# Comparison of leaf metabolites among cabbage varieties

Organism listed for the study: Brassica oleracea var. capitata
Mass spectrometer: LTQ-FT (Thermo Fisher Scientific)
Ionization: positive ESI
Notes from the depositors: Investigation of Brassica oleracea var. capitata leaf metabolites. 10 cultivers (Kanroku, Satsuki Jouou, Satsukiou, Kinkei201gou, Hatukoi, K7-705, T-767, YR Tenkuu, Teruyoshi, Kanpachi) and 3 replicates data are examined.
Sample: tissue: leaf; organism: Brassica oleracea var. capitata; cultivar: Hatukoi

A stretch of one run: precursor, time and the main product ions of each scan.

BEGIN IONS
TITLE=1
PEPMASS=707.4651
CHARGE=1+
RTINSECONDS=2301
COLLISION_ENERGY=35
689.410 2
675.506 2
613.520 7
609.421 3
595.553 100
577.455 2
559.701 2
539.475 3
521.528 3
511.178 1
507.397 1
503.533 1
439.430 3
END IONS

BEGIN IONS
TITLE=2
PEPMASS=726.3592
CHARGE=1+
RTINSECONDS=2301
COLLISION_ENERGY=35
708.534 21
701.969 8
696.486 15
655.416 7
636.362 10
628.485 50
627.506 50
614.447 21
613.590 100
612.638 26
611.432 16
608.783 10
596.412 13
578.368 7
553.892 10
488.096 15
471.526 13
469.335 24
467.829 9
431.186 19
407.087 10
395.028 5
372.384 6
371.390 12
365.205 6
344.303 7
341.417 7
334.273 6
333.163 37
320.965 6
319.161 16
317.323 5
314.117 17
261.111 7
257.287 6
234.208 6
END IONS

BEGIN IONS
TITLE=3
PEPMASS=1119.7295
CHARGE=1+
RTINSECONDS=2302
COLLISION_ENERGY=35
1102.001 45
1100.973 100
1096.406 60
1091.445 16
1061.690 36
1033.528 36
1013.405 10
962.750 47
949.577 48
921.257 56
907.005 71
896.234 73
791.513 13
593.374 19
547.492 53
END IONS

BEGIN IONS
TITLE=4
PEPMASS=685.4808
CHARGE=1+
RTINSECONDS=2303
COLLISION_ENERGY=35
668.482 3
667.485 43
639.225 8
629.510 9
625.321 6
623.523 5
605.537 27
587.481 26
573.381 100
557.281 8
476.338 3
473.964 8
448.477 7
433.318 11
430.417 21
429.768 16
373.374 3
371.302 23
342.309 7
317.255 78
309.995 8
261.053 15
251.228 3
END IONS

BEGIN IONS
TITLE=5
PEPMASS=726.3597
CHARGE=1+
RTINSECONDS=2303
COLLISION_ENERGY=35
710.394 8
708.791 5
708.107 28
631.307 8
628.419 13
627.398 74
622.633 5
614.490 63
613.338 100
612.499 25
611.362 6
609.385 9
597.885 6
596.546 48
584.378 7
565.578 10
562.239 6
497.499 11
487.471 15
470.111 12
469.287 10
447.522 7
431.455 22
430.262 18
428.363 13
427.269 10
413.509 23
385.714 6
336.041 8
334.137 8
333.223 24
331.194 18
320.354 7
319.308 34
288.023 5
255.300 20
END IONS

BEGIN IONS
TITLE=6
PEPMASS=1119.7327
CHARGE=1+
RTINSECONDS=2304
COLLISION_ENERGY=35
1087.955 51
1083.428 96
1014.070 45
957.685 66
803.813 26
795.116 81
764.393 100
END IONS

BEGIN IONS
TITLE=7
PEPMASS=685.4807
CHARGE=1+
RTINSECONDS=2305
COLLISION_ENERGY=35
667.230 62
656.022 15
649.587 3
636.510 5
591.400 12
587.495 38
580.320 6
574.104 5
573.344 100
531.527 16
523.310 4
505.323 3
491.594 15
488.324 7
465.723 12
457.333 8
429.905 8
414.924 18
405.039 4
402.170 6
373.168 7
342.878 3
336.010 4
293.184 5
243.300 9
225.238 4
END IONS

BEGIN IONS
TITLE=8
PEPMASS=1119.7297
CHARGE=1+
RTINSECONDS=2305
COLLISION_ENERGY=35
1092.515 15
1075.517 44
1002.366 22
957.534 100
893.748 20
782.257 40
765.223 26
END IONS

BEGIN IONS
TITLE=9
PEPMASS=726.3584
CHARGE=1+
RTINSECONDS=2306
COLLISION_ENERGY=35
708.561 29
707.867 25
702.075 13
689.711 33
682.089 35
651.943 31
628.688 32
627.666 83
614.244 97
613.510 100
609.329 26
596.263 30
554.471 17
488.291 22
487.137 7
472.336 13
471.059 13
470.335 6
469.045 45
463.232 12
447.381 27
444.928 42
442.155 8
436.208 14
405.661 37
401.061 22
389.342 34
376.140 15
371.180 14
334.364 40
333.066 17
319.053 17
309.324 29
295.157 29
291.051 11
213.149 24
END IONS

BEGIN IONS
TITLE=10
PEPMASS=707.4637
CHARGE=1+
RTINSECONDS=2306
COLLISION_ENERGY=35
689.915 2
689.130 1
675.292 2
613.471 2
609.270 1
601.951 1
597.296 1
595.438 100
577.373 3
559.413 3
539.699 3
521.526 2
499.498 1
447.540 1
433.279 1
421.259 1
407.329 1
369.289 2
351.336 1
339.394 1
END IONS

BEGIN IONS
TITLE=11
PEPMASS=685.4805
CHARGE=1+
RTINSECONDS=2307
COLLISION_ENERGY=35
667.203 13
651.203 7
649.419 3
638.221 10
605.315 3
587.533 24
573.388 100
551.095 2
547.331 3
523.307 3
517.041 3
499.804 6
479.461 2
476.019 3
472.881 3
463.466 3
459.867 4
456.242 5
441.372 3
430.128 2
429.080 8
403.128 5
349.312 5
326.353 1
317.381 53
312.997 3
299.209 4
294.018 2
293.307 4
281.264 2
261.170 1
254.319 4
234.267 5
227.078 1
206.211 2
END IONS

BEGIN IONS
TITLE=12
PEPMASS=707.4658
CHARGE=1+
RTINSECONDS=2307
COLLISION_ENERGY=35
689.377 5
675.462 2
613.445 10
609.289 3
595.424 100
577.477 1
573.465 1
559.510 2
521.627 2
513.688 2
511.459 2
503.514 1
485.236 2
465.344 1
461.153 1
451.103 2
439.305 2
291.192 2
END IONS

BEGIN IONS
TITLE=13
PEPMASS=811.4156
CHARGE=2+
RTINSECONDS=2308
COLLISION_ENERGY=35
1222.711 6
1221.630 5
1166.557 4
1165.570 15
1164.610 12
1067.524 1
1066.580 5
1065.511 6
995.423 3
994.416 3
801.776 6
793.935 6
793.141 5
788.921 4
788.248 17
737.624 19
736.722 100
729.204 1
728.500 2
727.805 6
723.484 3
722.774 15
683.265 1
682.417 1
681.414 3
680.437 42
679.754 12
666.966 5
666.195 11
664.692 1
538.392 2
509.353 1
456.274 1
439.198 2
421.331 1
308.199 2
END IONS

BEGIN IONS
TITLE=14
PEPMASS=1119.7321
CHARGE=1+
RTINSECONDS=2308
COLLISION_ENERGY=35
1101.498 46
1087.120 52
1055.193 60
963.090 15
949.857 25
939.355 58
863.178 45
704.833 55
682.176 60
611.554 100
559.556 54
377.117 37
END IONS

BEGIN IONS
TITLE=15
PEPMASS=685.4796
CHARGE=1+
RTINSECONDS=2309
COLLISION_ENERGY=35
667.489 49
649.516 5
627.236 2
614.456 3
605.251 6
587.394 42
573.406 100
572.221 7
569.543 7
554.398 3
513.361 7
499.719 18
473.492 24
469.370 14
446.904 2
429.063 5
386.941 2
373.405 2
335.100 5
331.270 2
318.075 2
317.234 58
295.148 6
281.329 12
268.320 6
257.182 5
228.956 10
END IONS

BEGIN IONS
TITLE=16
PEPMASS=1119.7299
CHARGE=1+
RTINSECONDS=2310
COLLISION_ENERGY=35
1101.691 100
1023.957 69
1006.709 30
990.362 11
956.937 32
896.231 11
799.159 65
795.378 16
783.473 61
667.916 47
609.074 63
602.769 34
577.874 15
437.208 37
END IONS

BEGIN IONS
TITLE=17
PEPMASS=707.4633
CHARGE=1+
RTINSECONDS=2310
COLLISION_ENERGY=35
689.332 3
685.278 1
679.373 1
613.593 3
609.346 5
596.014 1
595.393 100
577.509 5
573.491 3
559.590 3
539.506 3
521.434 4
469.310 1
459.497 1
441.379 1
429.405 1
355.288 1
317.202 2
END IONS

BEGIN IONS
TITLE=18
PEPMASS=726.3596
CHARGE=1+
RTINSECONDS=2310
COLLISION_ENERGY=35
708.589 8
706.902 6
698.557 21
645.516 17
631.451 16
628.808 25
627.490 24
614.320 23
613.464 100
596.237 34
594.705 6
576.263 7
564.365 3
558.638 4
557.610 3
502.547 7
500.557 4
471.093 4
470.348 14
469.415 39
461.443 4
448.106 13
430.411 5
418.512 11
412.846 7
371.436 3
368.880 8
367.391 7
350.115 7
334.383 15
333.161 25
319.086 22
316.272 5
315.178 17
268.162 6
260.323 3
END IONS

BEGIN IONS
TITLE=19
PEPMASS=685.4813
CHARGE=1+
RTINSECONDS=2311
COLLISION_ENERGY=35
667.359 29
649.780 5
641.305 3
625.701 4
625.066 6
599.569 3
587.533 13
575.778 9
573.465 100
569.295 3
544.241 2
533.257 12
513.387 2
489.154 13
475.469 6
455.098 5
450.405 3
447.245 6
414.921 2
403.051 2
372.920 5
356.163 9
351.262 6
347.426 4
336.947 3
333.316 6
313.281 6
309.098 9
305.280 4
261.262 8
END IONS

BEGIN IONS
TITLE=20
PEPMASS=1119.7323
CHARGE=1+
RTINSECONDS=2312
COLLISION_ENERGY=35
1091.411 63
1086.969 49
1009.695 28
963.340 100
910.112 19
877.143 92
851.592 40
834.845 63
828.447 58
777.479 39
668.919 28
640.877 11
634.787 31
592.049 49
END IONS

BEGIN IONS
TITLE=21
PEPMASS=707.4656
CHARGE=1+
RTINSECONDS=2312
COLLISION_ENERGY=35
689.315 6
675.225 2
613.510 4
609.654 3
595.505 100
577.612 2
573.542 1
559.574 2
539.360 6
527.066 1
521.054 5
498.573 1
469.138 2
463.482 1
END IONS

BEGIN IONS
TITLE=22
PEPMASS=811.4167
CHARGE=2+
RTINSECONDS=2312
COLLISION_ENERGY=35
1359.675 1
1358.675 1
1223.680 2
1222.598 6
1221.531 7
1166.589 3
1165.609 13
1164.565 13
1137.568 1
1066.557 4
1065.497 7
995.456 3
994.365 4
801.964 5
793.859 5
793.204 7
788.938 5
788.209 16
737.572 22
736.720 100
728.198 7
723.649 4
722.665 15
680.623 39
679.805 20
666.561 9
665.906 7
658.223 1
626.377 2
611.593 1
555.421 1
538.280 2
456.227 2
439.246 2
421.131 1
308.139 4
END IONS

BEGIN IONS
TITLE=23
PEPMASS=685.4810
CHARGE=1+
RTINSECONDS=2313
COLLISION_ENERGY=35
667.404 4
656.728 8
653.763 3
644.439 12
635.277 7
625.365 12
613.548 2
594.957 4
587.416 13
575.896 8
573.527 100
572.063 9
565.326 11
514.190 4
503.059 3
473.444 7
429.948 2
429.098 22
379.413 4
373.234 13
359.391 5
341.146 8
317.348 44
271.244 6
END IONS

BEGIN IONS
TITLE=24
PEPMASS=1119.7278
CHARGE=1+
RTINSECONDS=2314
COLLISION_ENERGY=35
1101.208 56
1076.746 25
1075.438 21
1010.030 100
994.433 80
796.623 16
763.960 17
683.561 20
646.546 24
END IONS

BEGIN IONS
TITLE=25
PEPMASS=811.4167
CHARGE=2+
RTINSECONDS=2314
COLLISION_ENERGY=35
1358.693 1
1223.588 2
1222.527 5
1221.573 7
1166.608 4
1165.566 10
1164.527 17
1066.597 4
1065.515 7
995.510 2
994.459 6
802.069 4
793.991 4
793.124 6
788.961 6
788.166 19
737.435 21
736.606 100
727.991 4
723.704 2
722.694 10
680.972 9
680.074 49
671.645 2
666.574 7
665.850 7
626.322 2
555.211 1
538.309 2
456.253 2
439.129 2
308.271 2
END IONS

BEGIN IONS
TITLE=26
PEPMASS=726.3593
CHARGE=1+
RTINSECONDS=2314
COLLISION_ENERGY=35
710.459 8
709.367 11
708.524 51
707.820 36
689.318 17
685.655 40
654.254 13
650.279 24
637.455 37
628.141 63
627.450 73
626.449 24
614.468 100
613.494 79
612.702 17
607.209 38
596.444 16
585.546 8
576.552 12
519.457 16
489.547 20
487.306 21
485.094 7
469.088 38
464.304 19
455.095 27
445.076 21
443.480 11
395.470 11
387.965 7
365.369 10
357.724 24
334.295 44
333.304 77
317.891 7
264.084 29
END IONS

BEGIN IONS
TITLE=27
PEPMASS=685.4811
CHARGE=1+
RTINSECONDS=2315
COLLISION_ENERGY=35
667.349 31
659.880 7
657.364 3
649.184 7
640.436 2
638.017 3
626.883 5
614.738 7
597.535 3
587.475 53
581.492 2
580.157 13
573.471 100
535.910 4
522.525 4
509.994 5
505.080 11
493.097 10
451.295 4
447.517 6
446.902 12
441.110 3
429.169 3
425.197 2
419.375 2
418.339 3
365.160 3
355.193 4
317.326 30
299.348 4
261.317 2
243.131 5
END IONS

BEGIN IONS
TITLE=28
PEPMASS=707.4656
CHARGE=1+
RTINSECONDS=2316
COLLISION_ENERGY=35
689.387 2
675.478 1
613.544 5
609.476 2
595.454 100
577.607 3
559.482 2
539.537 1
521.494 3
509.456 1
503.464 2
451.318 1
447.358 2
407.486 1
END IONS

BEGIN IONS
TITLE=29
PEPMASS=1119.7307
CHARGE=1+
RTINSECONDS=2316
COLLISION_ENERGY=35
1101.629 68
1091.858 30
1090.472 54
1089.654 92
1083.747 100
988.054 27
957.150 75
895.665 50
882.681 22
877.624 67
862.598 52
835.771 33
649.693 31
645.849 39
611.419 22
485.535 55
422.140 60
END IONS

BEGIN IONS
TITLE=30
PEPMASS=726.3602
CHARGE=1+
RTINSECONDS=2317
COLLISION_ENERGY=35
709.599 4
708.266 13
707.279 3
694.468 21
685.199 11
669.644 7
631.316 7
628.501 14
627.602 41
622.803 11
614.612 28
613.492 100
611.886 26
602.348 5
597.744 3
596.422 12
595.607 12
583.363 9
565.390 6
553.520 13
502.703 11
487.351 11
470.522 21
469.337 19
467.398 13
457.367 4
449.432 6
413.328 11
389.224 11
371.805 4
345.402 5
335.195 4
333.186 25
328.930 7
319.220 19
318.069 7
END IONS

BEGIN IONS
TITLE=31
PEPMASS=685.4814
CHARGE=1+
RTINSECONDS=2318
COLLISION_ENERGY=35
667.607 9
666.735 4
654.176 4
653.264 2
639.445 7
591.752 5
587.568 18
585.307 8
573.369 100
568.980 9
555.488 4
473.088 15
445.363 5
433.180 9
430.033 8
405.023 10
387.211 4
365.887 10
356.181 6
317.224 26
262.960 2
243.298 7
END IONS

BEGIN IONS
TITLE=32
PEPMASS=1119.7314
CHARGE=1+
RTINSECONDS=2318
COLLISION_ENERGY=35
1020.374 57
1006.507 56
1002.524 100
985.621 65
972.009 20
924.502 11
666.189 14
589.189 38
588.366 66
455.514 90
END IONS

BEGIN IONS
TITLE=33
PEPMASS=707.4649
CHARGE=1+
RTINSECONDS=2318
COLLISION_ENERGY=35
689.481 3
675.423 1
613.575 4
609.456 3
595.478 100
577.592 3
559.438 2
541.938 2
539.691 2
521.431 2
469.394 1
465.502 2
459.519 2
451.271 1
371.342 1
END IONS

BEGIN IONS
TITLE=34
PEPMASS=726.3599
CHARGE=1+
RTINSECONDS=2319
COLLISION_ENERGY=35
708.440 12
707.752 63
702.865 8
700.665 7
694.667 11
693.455 11
678.782 14
667.617 10
628.439 15
627.468 56
626.670 13
614.928 9
613.532 100
610.092 13
609.335 17
604.557 21
599.472 15
596.320 21
568.440 18
553.537 6
487.327 7
484.408 9
475.502 8
470.069 17
469.241 34
466.235 19
463.474 7
432.037 9
389.168 14
388.199 9
353.033 11
335.753 8
317.383 14
284.182 7
279.981 10
251.078 7
END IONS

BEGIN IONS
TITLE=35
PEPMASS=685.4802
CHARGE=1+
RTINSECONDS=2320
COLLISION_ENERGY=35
669.233 2
667.696 19
666.786 6
653.308 2
651.575 2
639.424 13
627.459 9
603.734 4
587.399 22
573.417 100
571.092 11
516.295 1
513.470 3
495.560 6
494.160 2
473.248 10
455.016 4
407.284 2
405.050 10
389.421 9
373.111 5
334.179 2
326.124 4
317.360 12
313.361 8
305.373 13
299.075 3
277.189 3
257.211 7
END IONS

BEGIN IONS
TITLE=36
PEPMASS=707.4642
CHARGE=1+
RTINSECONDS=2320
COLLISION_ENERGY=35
689.512 2
671.435 1
613.430 9
609.461 6
595.519 100
588.473 1
577.522 2
573.406 3
559.519 2
539.600 3
521.642 3
461.382 2
431.402 2
361.222 1
317.305 1
315.100 1
END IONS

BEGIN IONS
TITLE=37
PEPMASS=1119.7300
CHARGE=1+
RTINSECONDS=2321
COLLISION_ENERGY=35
1081.605 31
1007.593 63
1005.617 37
1003.317 64
995.374 18
965.450 34
957.305 99
956.097 24
895.350 21
766.447 33
738.478 60
610.980 79
602.355 100
END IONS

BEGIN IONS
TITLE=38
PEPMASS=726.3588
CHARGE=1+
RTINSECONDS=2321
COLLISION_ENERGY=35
708.267 54
707.626 31
695.175 8
689.603 23
685.575 36
681.395 14
679.984 10
679.340 28
641.412 23
640.611 7
635.639 8
631.723 6
628.387 55
627.320 57
614.673 100
613.525 57
597.303 7
596.500 30
517.503 17
514.423 13
511.673 44
498.456 7
488.393 11
487.268 26
472.004 13
469.339 87
463.165 27
462.092 16
458.308 11
429.255 13
361.010 8
334.352 18
333.321 17
319.144 63
315.234 19
244.171 21
END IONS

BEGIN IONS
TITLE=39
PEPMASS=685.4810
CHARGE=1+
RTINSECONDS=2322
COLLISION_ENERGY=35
668.432 7
667.537 40
653.541 6
640.674 9
627.314 2
587.347 35
574.014 3
573.344 100
572.105 2
569.518 2
551.497 3
503.575 8
450.799 7
446.539 4
444.346 8
437.108 4
435.850 4
429.786 3
429.074 16
422.204 6
421.428 6
407.186 3
373.106 9
355.246 3
317.677 2
317.076 25
281.139 7
261.250 7
243.022 9
END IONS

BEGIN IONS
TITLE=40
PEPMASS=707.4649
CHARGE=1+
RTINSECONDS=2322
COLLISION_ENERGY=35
689.396 4
665.560 1
613.332 4
595.490 100
577.471 1
573.257 2
539.576 1
521.519 1
503.386 1
461.323 2
439.453 1
437.434 1
425.313 2
397.193 1
383.226 1
375.433 1
319.230 1
307.688 1
END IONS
